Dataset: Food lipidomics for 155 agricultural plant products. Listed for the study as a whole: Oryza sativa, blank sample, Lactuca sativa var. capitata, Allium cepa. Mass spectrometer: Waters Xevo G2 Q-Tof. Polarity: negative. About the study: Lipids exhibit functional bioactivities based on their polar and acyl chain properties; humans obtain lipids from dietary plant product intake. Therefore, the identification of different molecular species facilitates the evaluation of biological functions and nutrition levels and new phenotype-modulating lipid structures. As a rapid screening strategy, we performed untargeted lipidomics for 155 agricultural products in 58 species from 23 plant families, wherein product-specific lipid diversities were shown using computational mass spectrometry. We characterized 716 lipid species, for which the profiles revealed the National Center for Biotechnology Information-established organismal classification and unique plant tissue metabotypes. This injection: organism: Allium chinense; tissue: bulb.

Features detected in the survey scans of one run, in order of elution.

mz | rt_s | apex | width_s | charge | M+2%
109.038 | 119 | 5.9e2 | 3 | - | -
191.018 | 120 | 3.0e2 | 4 | - | -
182.837 | 120 | 2.1e2 | 3 | - | -
119.024 | 120 | 1.8e2 | 2 | - | -
160.841 | 120 | 3.9e2 | 5 | - | -
299.201 | 120 | 2.2e2 | 2 | - | -
253.001 | 120 | 2.2e2 | 2 | - | -
144.922 | 120 | 4.8e2 | 6 | - | -
187.860 | 120 | 3.1e2 | 2 | - | -
144.885 | 121 | 3.1e2 | 3 | - | -
121.044 | 121 | 4.9e2 | 1 | - | -
339.910 | 121 | 3.6e2 | 2 | - | -
116.928 | 121 | 2.8e2 | 1 | - | -
162.835 | 121 | 2.6e2 | 2 | - | -
217.853 | 121 | 3.4e2 | 3 | - | -
303.939 | 121 | 2.8e2 | 2 | - | -
225.802 | 121 | 2.3e2 | 3 | - | -
223.837 | 121 | 2.0e2 | 2 | - | -
341.922 | 121 | 1.9e2 | 2 | - | -
134.036 | 121 | 1.8e2 | 2 | - | -
261.895 | 122 | 3.7e2 | 4 | - | -
142.885 | 122 | 3.3e2 | 4 | - | -
123.056 | 122 | 1.8e2 | 2 | - | -
318.716 | 122 | 3.0e2 | 3 | - | -
297.871 | 123 | 4.4e2 | 2 | - | -
160.844 | 123 | 3.7e2 | 5 | - | -
303.945 | 123 | 2.4e2 | 2 | - | -
144.925 | 123 | 3.5e2 | 3 | - | -
142.883 | 123 | 3.2e2 | 7 | - | -
220.843 | 123 | 2.1e2 | 4 | - | -
299.866 | 123 | 2.8e2 | 6 | - | -
263.887 | 124 | 5.0e2 | 3 | - | -
132.868 | 124 | 3.0e2 | 2 | - | -
255.820 | 124 | 6.4e2 | 2 | - | -
177.906 | 124 | 2.5e2 | 1 | - | -
134.893 | 125 | 2.0e2 | 4 | - | -
297.866 | 125 | 3.5e2 | 2 | - | -
167.875 | 125 | 2.5e2 | 3 | - | -
144.874 | 125 | 2.1e2 | 2 | - | -
118.923 | 125 | 1.9e2 | 1 | - | -
263.894 | 126 | 2.1e2 | 1 | - | -
324.714 | 126 | 3.4e2 | 2 | - | -
671.463 | 126 | 2.9e2 | 3 | - | -
102.933 | 126 | 2.6e2 | 2 | - | -
127.045 | 126 | 2.4e2 | 3 | - | -
261.890 | 126 | 5.8e2 | 3 | - | -
322.714 | 126 | 4.4e2 | 3 | - | -
259.819 | 126 | 3.6e2 | 3 | - | -
221.903 | 126 | 2.6e2 | 2 | - | -
223.840 | 127 | 3.0e2 | 5 | - | -
158.977 | 127 | 5.8e2 | 4 | - | -
299.869 | 127 | 2.6e2 | 2 | - | -
257.821 | 128 | 5.7e2 | 9 | - | -
144.881 | 128 | 5.0e2 | 1 | - | -
200.860 | 128 | 3.0e2 | 1 | - | -
115.004 | 128 | 1.9e2 | 3 | - | -
299.196 | 128 | 1.8e2 | 3 | - | -
261.894 | 128 | 6.5e2 | 3 | - | -
121.042 | 129 | 4.2e2 | 3 | - | -
134.035 | 129 | 3.2e2 | 4 | - | -
628.378 | 129 | 4.4e2 | 6 | - | -
313.967 | 129 | 2.2e2 | 4 | - | -
298.997 | 129 | 1.9e2 | 4 | - | -
133.013 | 130 | 2.3e2 | 4 | - | -
162.837 | 130 | 3.5e2 | 8 | - | -
1175.756 | 130 | 3.0e2 | 4 | - | -
662.341 | 131 | 4.8e2 | 7 | - | -
663.339 | 131 | 4.5e2 | 5 | - | -
107.026 | 131 | 2.2e2 | 4 | - | -
678.359 | 131 | 5.6e2 | 4 | - | -
144.882 | 131 | 3.4e2 | 8 | - | -
303.948 | 131 | 3.4e2 | 3 | - | -
136.051 | 131 | 1.9e2 | 9 | - | -
493.303 | 132 | 3.8e2 | 5 | - | -
602.358 | 133 | 3.0e2 | 3 | - | -
297.874 | 134 | 2.1e2 | 3 | - | -
191.018 | 134 | 4.7e2 | 3 | - | -
263.887 | 134 | 3.0e2 | 4 | - | -
111.009 | 134 | 2.7e2 | 1 | - | -
299.863 | 134 | 3.9e2 | 4 | - | -
612.377 | 134 | 3.9e2 | 2 | - | -
164.836 | 134 | 1.9e2 | 4 | - | -
627.371 | 135 | 4.4e2 | 3 | - | -
223.841 | 135 | 3.6e2 | 3 | - | -
299.204 | 135 | 2.9e2 | 4 | - | -
303.939 | 135 | 2.2e2 | 2 | - | -
724.342 | 135 | 4.7e2 | 2 | - | -
322.717 | 136 | 5.7e2 | 5 | - | -
259.813 | 136 | 3.6e2 | 3 | - | -
318.722 | 136 | 2.4e2 | 2 | - | -
148.055 | 136 | 2.0e2 | 3 | - | -
160.844 | 137 | 4.5e2 | 1 | - | -
101.933 | 137 | 2.7e2 | 1 | - | -
320.719 | 137 | 5.4e2 | 4 | - | -
697.482 | 137 | 1.8e2 | 3 | - | -
318.716 | 137 | 2.7e2 | 2 | - | -
101.936 | 137 | 2.2e2 | 2 | - | -
144.923 | 138 | 5.3e2 | 6 | - | -
320.722 | 138 | 4.7e2 | 3 | - | -
255.821 | 138 | 6.8e2 | 5 | - | -
257.821 | 138 | 5.6e2 | 6 | - | -
191.016 | 138 | 5.1e2 | 2 | - | -
134.892 | 138 | 1.8e2 | 2 | - | -
162.839 | 138 | 6.3e2 | 1 | - | -
223.840 | 138 | 2.9e2 | 2 | - | -
137.035 | 138 | 1.8e2 | 2 | - | -
190.852 | 139 | 3.0e2 | 1 | - | -
210.948 | 139 | 2.6e2 | 2 | - | -
263.889 | 139 | 3.7e2 | 4 | - | -
158.978 | 139 | 6.3e2 | 1 | - | -
182.842 | 139 | 3.5e2 | 2 | - | -
144.926 | 139 | 3.4e2 | 5 | - | -
177.906 | 139 | 3.0e2 | 2 | - | -
303.941 | 139 | 2.4e2 | 2 | - | -
191.025 | 140 | 2.8e2 | 2 | - | -
144.882 | 140 | 4.9e2 | 2 | - | -
227.795 | 140 | 3.5e2 | 1 | - | -
136.054 | 140 | 2.3e2 | 2 | - | -
324.717 | 140 | 2.8e2 | 4 | - | -
611.372 | 140 | 3.9e2 | 1 | - | -
133.012 | 140 | 1.8e2 | 2 | - | -
225.796 | 141 | 2.7e2 | 1 | - | -
303.937 | 141 | 4.2e2 | 1 | - | -
339.920 | 141 | 3.1e2 | 2 | - | -
299.866 | 142 | 3.9e2 | 2 | - | -
200.859 | 142 | 2.3e2 | 2 | - | -
255.822 | 143 | 6.3e2 | 1 | - | -
297.869 | 143 | 4.1e2 | 1 | - | -
324.717 | 143 | 3.1e2 | 2 | - | -
142.883 | 143 | 4.4e2 | 1 | - | -
319.771 | 143 | 2.7e2 | 1 | - | -
299.873 | 143 | 2.4e2 | 2 | - | -
341.915 | 143 | 2.3e2 | 2 | - | -
148.051 | 144 | 4.5e2 | 2 | - | -
223.842 | 144 | 3.5e2 | 1 | - | -
134.036 | 144 | 2.7e2 | 2 | - | -
299.203 | 144 | 2.3e2 | 2 | - | -
610.369 | 144 | 4.7e2 | 2 | - | -
138.020 | 144 | 3.3e2 | 3 | - | -
101.933 | 145 | 2.3e2 | 3 | - | -
121.041 | 145 | 2.4e2 | 3 | - | -
303.940 | 146 | 3.8e2 | 1 | - | -
671.450 | 146 | 2.1e2 | 3 | - | -
111.007 | 146 | 1.9e2 | 2 | - | -
123.059 | 146 | 1.8e2 | 2 | - | -
162.837 | 146 | 2.5e2 | 3 | - | -
159.982 | 146 | 2.9e2 | 2 | - | -
610.368 | 146 | 4.3e2 | 2 | - | -
299.199 | 147 | 5.7e2 | 2 | - | -
109.044 | 147 | 4.0e2 | 3 | - | -
107.027 | 148 | 3.4e2 | 2 | - | -
320.716 | 148 | 5.3e2 | 4 | - | -
263.889 | 148 | 4.3e2 | 3 | - | -
144.882 | 148 | 4.1e2 | 3 | - | -
200.860 | 149 | 3.0e2 | 2 | - | -
101.933 | 149 | 3.0e2 | 5 | - | -
123.056 | 150 | 2.1e2 | 1 | - | -
106.043 | 150 | 2.6e2 | 2 | - | -
695.465 | 150 | 1.8e2 | 3 | - | -
320.717 | 150 | 5.5e2 | 3 | - | -
142.881 | 150 | 1.9e2 | 2 | - | -
322.717 | 151 | 7.0e2 | 3 | - | -
263.891 | 151 | 4.6e2 | 1 | - | -
130.043 | 151 | 3.0e2 | 2 | - | -
144.921 | 151 | 2.9e2 | 2 | - | -
199.806 | 151 | 6.7e2 | 12 | - | -
162.840 | 151 | 5.7e2 | 2 | - | -
297.866 | 151 | 3.3e2 | 2 | - | -
134.892 | 151 | 3.2e2 | 2 | - | -
339.910 | 152 | 4.5e2 | 2 | - | -
116.927 | 152 | 3.2e2 | 1 | - | -
177.897 | 152 | 2.3e2 | 2 | - | -
125.876 | 152 | 1.8e2 | 2 | - | -
259.817 | 152 | 1.8e2 | 2 | - | -
144.880 | 153 | 4.5e2 | 4 | - | -
225.797 | 153 | 2.2e2 | 6 | - | -
301.865 | 153 | 2.0e2 | 2 | - | -
200.855 | 153 | 3.8e2 | 2 | - | -
341.910 | 153 | 2.0e2 | 4 | - | -
146.963 | 154 | 3.9e2 | 1 | - | -
223.839 | 154 | 3.1e2 | 5 | - | -
324.708 | 154 | 4.4e2 | 2 | - | -
182.836 | 154 | 2.1e2 | 2 | - | -
297.870 | 154 | 3.7e2 | 1 | - | -
160.839 | 154 | 2.7e2 | 5 | - | -
107.026 | 154 | 3.5e2 | 2 | - | -
169.879 | 155 | 2.4e2 | 1 | - | -
299.863 | 155 | 4.2e2 | 1 | - | -
322.724 | 155 | 3.6e2 | 2 | - | -
671.477 | 156 | 2.9e2 | 2 | - | -
146.970 | 156 | 2.1e2 | 1 | - | -
158.974 | 156 | 6.1e2 | 2 | - | -
261.888 | 157 | 6.0e2 | 2 | - | -
142.883 | 157 | 3.6e2 | 5 | - | -
106.039 | 157 | 3.4e2 | 1 | - | -
322.714 | 157 | 4.4e2 | 4 | - | -
199.803 | 157 | 4.6e2 | 2 | - | -
303.941 | 157 | 2.0e2 | 5 | - | -
263.888 | 157 | 3.6e2 | 2 | - | -
101.935 | 157 | 3.1e2 | 2 | - | -
